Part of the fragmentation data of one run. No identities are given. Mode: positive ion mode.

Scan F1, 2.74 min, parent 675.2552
267.122 6
268.130 3
323.184 8
324.193 4
380.268 1
415.176 4
416.173 3
433.188 5
434.189 4
471.235 3
472.235 5
489.252 3
490.255 7
527.298 5
528.299 8
545.316 4
546.314 17
584.354 2
602.381 10
640.429 3
658.443 4
675.260 100

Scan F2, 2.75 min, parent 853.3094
217.017 39
659.283 86
853.310 100

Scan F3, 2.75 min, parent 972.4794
581.242 16
637.304 100
654.329 24
972.477 16

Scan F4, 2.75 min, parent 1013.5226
100.113 6
376.319 5
525.186 7
581.242 24
637.306 100
654.326 26
736.412 82
737.404 5
1013.518 29

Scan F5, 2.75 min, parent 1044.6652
195.122 28
391.342 71
408.369 100
637.304 23
654.331 11
1044.661 22

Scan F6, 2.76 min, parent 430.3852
295.197 9
296.199 23
311.293 69
314.208 4
370.232 4
430.388 100

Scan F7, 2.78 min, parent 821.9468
581.242 16
637.301 94
654.327 16
656.809 19
659.284 100
660.280 7
821.938 9

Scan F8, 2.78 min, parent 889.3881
59.063 5
195.036 29
253.089 100
695.323 4
695.367 20
889.387 23

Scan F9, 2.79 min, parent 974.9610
337.292 7
338.291 7
581.231 13
581.253 11
582.220 6
637.302 100
637.341 7
638.310 13
643.300 5
643.327 15
644.313 20
654.336 9
659.282 73
660.294 4
662.323 7
778.916 4
974.970 50

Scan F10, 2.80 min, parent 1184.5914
353.263 5
531.270 100
547.422 5
548.293 11
637.299 12
637.326 5
654.325 11
659.277 14
659.302 7
853.316 6
854.284 6
854.333 13
1184.574 28

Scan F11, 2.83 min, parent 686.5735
89.060 4
133.086 5
157.067 5
313.279 8
353.267 17
354.267 30
355.272 35
356.277 20
369.181 6
413.306 92
459.293 6
551.500 21
557.193 5
613.275 10
651.535 100
669.331 59
669.371 5
669.489 6
669.529 31

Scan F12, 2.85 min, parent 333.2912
57.081 6
85.101 7
86.105 4
116.967 18
119.083 8
139.121 12
239.233 7
280.236 8
315.278 100

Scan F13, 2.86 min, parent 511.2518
104.106 5
213.001 7
353.264 5
377.195 24
390.973 12
451.234 100
469.239 5
511.257 36

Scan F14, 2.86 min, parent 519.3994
217.019 1
239.162 22
295.190 1
303.229 7
303.252 1
325.271 13
501.409 1
519.401 100

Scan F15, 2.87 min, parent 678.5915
239.238 14
313.273 65
331.285 100
348.309 54

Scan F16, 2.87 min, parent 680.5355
313.276 11
314.277 10
331.282 9
332.285 14
333.289 12
348.312 9
349.313 9
350.258 12
350.316 7
439.207 8
495.269 18
515.400 7
551.328 24
607.392 33
663.453 100
680.534 4

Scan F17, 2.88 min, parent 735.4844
261.144 2
295.194 24
313.191 2
313.209 2
351.231 2
353.271 2
369.228 12
387.239 10
405.215 3
405.313 3
541.351 3
541.380 3
607.460 13
625.433 2
625.467 23
662.424 3
663.453 1
675.237 5
675.401 3
675.436 2
699.510 32
735.480 100

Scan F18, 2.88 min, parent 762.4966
295.194 18
313.207 4
369.230 6
387.236 6
432.226 66
450.243 3
608.444 3
625.464 6
699.480 4
699.508 3
700.479 3
700.513 20
762.500 100

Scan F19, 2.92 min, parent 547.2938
195.037 6
217.017 100
232.985 10
324.912 12
353.269 12
427.011 45
445.020 5
487.014 6
487.035 14
487.305 6
529.423 6
547.293 33

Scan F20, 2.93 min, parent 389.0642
116.969 28
195.036 100
371.054 23
389.064 6

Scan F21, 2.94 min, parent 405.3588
57.072 9
59.071 6
109.103 8
116.963 26
116.984 9
145.098 19
195.038 100
371.050 23

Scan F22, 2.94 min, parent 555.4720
59.062 19
59.075 3
89.064 1
195.029 3
208.037 5
223.065 6
224.063 4
268.005 2
281.046 11
282.047 9
355.060 4
355.078 6
356.071 12
371.094 8
371.115 3
372.102 26
451.239 12
493.207 2
520.137 6
538.418 6
538.457 7
555.469 100

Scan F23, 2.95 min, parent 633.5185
59.062 13
116.972 2
120.087 1
134.068 2
195.035 13
241.076 3
353.220 5
499.265 5
534.350 4
537.276 3
573.209 2
615.436 2
633.517 100

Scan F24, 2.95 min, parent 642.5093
60.077 1
89.061 2
133.082 4
135.081 1
177.112 1
195.033 3
221.135 1
256.263 1
281.246 1
299.258 1
360.213 2
361.217 2
361.237 1
362.243 7
372.049 2
415.262 4
501.279 1
625.268 5
625.485 17
625.524 1
642.511 100

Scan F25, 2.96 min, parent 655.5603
59.063 10
526.181 8
581.245 6
582.247 37
638.306 100
655.558 82

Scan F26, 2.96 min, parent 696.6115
59.063 6
100.112 12
309.274 2
355.210 3
356.226 6
581.515 5
581.548 10
636.266 2
636.344 3
636.453 52
637.312 2
658.437 3
696.610 100

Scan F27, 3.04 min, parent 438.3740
59.064 7
89.060 15
133.086 21
149.022 8
169.026 17
177.107 5
177.118 4
195.034 7
195.126 5
239.148 94
256.961 5
256.974 4
339.297 4
357.319 4
379.288 12
385.304 8
403.324 11
403.356 8
421.278 22
421.344 91
438.379 100

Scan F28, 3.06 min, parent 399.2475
59.062 9
116.972 6
129.048 6
173.093 8
199.073 23
214.958 6
256.961 43
269.253 8
296.296 35
299.159 18
299.181 7
338.964 100
356.982 31
381.319 12

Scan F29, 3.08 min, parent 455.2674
321.211 100
335.214 7
339.224 9
395.250 14
397.331 6
455.270 53

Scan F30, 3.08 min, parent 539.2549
168.109 7
195.035 32
374.924 39
403.215 15
477.249 17
477.265 78
479.215 100
479.237 56
479.364 44
504.406 91
522.409 70
539.256 45

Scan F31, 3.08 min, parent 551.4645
116.969 16
119.086 7
119.095 4
120.089 5
195.035 100
479.413 19
533.447 22
534.264 9
534.287 4

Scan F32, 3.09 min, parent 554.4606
207.030 14
223.063 30
266.998 24
281.051 31
297.075 6
355.072 77
371.101 100
420.183 5
429.085 4
519.137 5
537.145 5
537.439 13
554.460 34

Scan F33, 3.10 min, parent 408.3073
81.020 17
94.027 7
149.024 5
150.090 7
164.104 7
178.119 8
192.136 5
195.117 5
206.152 11
220.169 7
221.175 70
222.184 4
236.162 5
248.163 5
249.176 6
250.178 100
266.173 36
362.304 23
391.340 11
406.297 24
408.307 78

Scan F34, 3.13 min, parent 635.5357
59.063 15
177.090 2
184.068 3
195.035 7
217.011 2
337.201 6
353.200 3
355.219 50
373.226 11
383.313 2
441.338 4
553.246 4
575.241 2
618.006 4
635.532 100

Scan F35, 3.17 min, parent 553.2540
184.072 6
184.092 1
185.080 3
195.029 1
195.052 1
196.045 1
279.114 1
371.067 2
419.181 6
433.249 1
479.209 3
493.176 3
493.269 1
553.252 100

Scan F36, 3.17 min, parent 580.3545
116.968 12
195.036 100
580.360 19

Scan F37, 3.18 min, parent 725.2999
116.966 5
195.034 100
395.284 6
427.015 12
621.025 15
621.051 35
725.295 20

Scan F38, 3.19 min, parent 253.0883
59.063 35
116.969 76
134.979 6
195.036 100
253.088 12

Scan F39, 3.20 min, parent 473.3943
59.062 16
88.077 13
116.965 11
195.035 100
237.079 24
279.088 53

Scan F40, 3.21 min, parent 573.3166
111.061 4
116.965 9
133.096 5
161.134 41
195.037 54
217.019 100
263.133 9
379.276 7
411.035 6
520.493 7
555.452 7
556.437 7
573.319 78

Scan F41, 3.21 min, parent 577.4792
195.035 50
232.989 14
293.247 6
325.026 7
383.347 9
383.360 29
391.365 13
405.383 8
433.367 10
435.340 16
449.361 18
463.372 12
503.233 24
517.246 8
517.268 18
517.362 8
523.459 6
541.446 34
559.461 53
559.484 55
560.312 7
577.479 100

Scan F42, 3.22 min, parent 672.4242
100.108 8
119.084 7
161.131 15
195.035 33
411.174 10
439.250 7
453.220 8
559.059 11
573.243 14
573.272 11
573.324 86
573.391 6
612.184 6
637.192 12
672.419 100

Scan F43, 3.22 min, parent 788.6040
133.090 2
177.110 2
184.073 2
309.209 4
310.207 4
310.230 2
353.211 3
383.240 2
383.265 1
443.266 15
443.292 2
444.267 13
547.353 2
594.418 2
728.292 2
728.510 2
728.537 6
728.564 4
771.573 5
771.608 4
771.637 2
788.602 100

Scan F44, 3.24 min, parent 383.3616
100.076 4
309.211 9
323.222 100
324.226 8
324.325 10
341.236 18

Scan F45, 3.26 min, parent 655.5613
59.063 17
526.183 6
581.239 3
582.243 32
638.306 80
655.560 100

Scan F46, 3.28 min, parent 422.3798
89.062 6
133.082 5
195.035 7
195.124 18
327.045 5
340.212 6
405.366 100
422.384 30

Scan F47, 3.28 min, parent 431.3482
59.063 4
116.969 21
134.984 4
195.036 57
237.082 100
329.243 5
431.349 5

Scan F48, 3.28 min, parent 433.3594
116.970 6
195.038 21
239.002 16
319.283 6
372.970 4
373.293 20
387.364 9
415.347 30
416.208 4
416.244 9
433.364 100

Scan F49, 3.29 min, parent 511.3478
59.062 18
185.073 3
217.016 6
390.979 2
449.279 2
451.247 4
511.352 100

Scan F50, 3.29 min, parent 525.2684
184.070 13
195.031 5
212.998 5
391.205 9
391.228 13
405.227 100
423.256 17
465.237 35
465.256 50
465.287 17
489.419 7
490.407 5

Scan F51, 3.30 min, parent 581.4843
59.062 12
116.968 6
195.036 100
196.037 41
236.997 7
443.318 9
443.350 9
461.315 15
521.218 36
540.246 13
545.495 54
563.473 14
564.407 7
581.478 10
581.492 56

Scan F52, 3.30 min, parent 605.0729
217.018 100
411.047 87
545.243 5
547.302 5
605.073 13

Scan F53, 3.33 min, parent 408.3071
81.020 13
94.026 5
150.087 7
164.105 7
178.119 9
192.137 8
206.153 7
220.166 7
221.174 72
236.162 5
248.159 5
249.169 4
250.176 100
266.172 23
294.165 6
362.303 19
408.305 38

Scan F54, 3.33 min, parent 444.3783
59.063 82
310.211 6
323.224 4
324.226 11
384.259 5
444.379 100

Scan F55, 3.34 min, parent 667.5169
195.032 3
217.046 2
309.214 30
323.225 41
323.259 2
327.217 5
341.228 8
383.237 3
383.250 3
383.265 2
473.376 6
563.244 7
563.266 5
581.269 3
607.333 2
607.496 39
607.528 7
625.525 2
667.522 100

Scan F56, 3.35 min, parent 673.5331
59.065 7
195.031 7
195.042 8
253.090 18
315.220 7
329.243 91
329.271 11
367.269 9
367.286 7
569.273 5
574.409 12
613.428 5
637.402 6
673.524 100

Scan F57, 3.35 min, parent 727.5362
253.092 12
309.214 14
323.226 19
383.244 10
443.267 18
443.299 5
607.493 37
667.516 100
668.399 5

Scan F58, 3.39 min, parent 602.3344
81.020 5
136.073 5
178.123 8
192.141 5
206.154 8
217.017 100
220.165 6
221.175 55
222.180 7
250.177 57
266.174 29
362.296 23
362.309 5
362.319 4
408.310 86
482.218 18
498.004 4
500.235 6
540.293 9
602.337 96

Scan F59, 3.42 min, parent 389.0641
116.968 31
134.979 4
195.036 100
371.055 21
389.063 7

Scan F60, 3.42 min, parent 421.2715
71.089 6
113.001 40
154.938 4
169.027 100
169.051 17
195.027 12
198.953 12
214.955 5
256.962 5
256.991 37
257.004 22
262.988 11
275.001 27
298.950 9
300.990 29
301.024 11
315.024 9
316.978 6
338.953 6
338.962 18
338.970 6

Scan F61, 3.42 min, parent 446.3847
59.061 48
60.068 17
95.087 7
281.241 24
296.998 8
342.006 4
411.354 10
411.378 5
429.381 39
446.389 100

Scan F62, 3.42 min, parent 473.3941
59.064 12
88.077 50
116.969 21
195.034 100
201.047 5
237.083 25
237.118 12
279.102 81
353.033 14
385.164 15
456.357 16

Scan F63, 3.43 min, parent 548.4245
119.085 35
133.066 8
251.202 8
263.128 12
279.225 4
307.111 6
397.211 6
411.186 5
411.408 5
513.421 5
531.272 100
531.433 15
548.429 29

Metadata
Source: Homo sapiens
Study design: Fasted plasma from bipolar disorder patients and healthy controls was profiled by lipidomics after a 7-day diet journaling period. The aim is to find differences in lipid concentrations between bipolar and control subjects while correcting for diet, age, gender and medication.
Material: fasted plasma
Clinical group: healthy control
Method: positive mode QTOF
Study: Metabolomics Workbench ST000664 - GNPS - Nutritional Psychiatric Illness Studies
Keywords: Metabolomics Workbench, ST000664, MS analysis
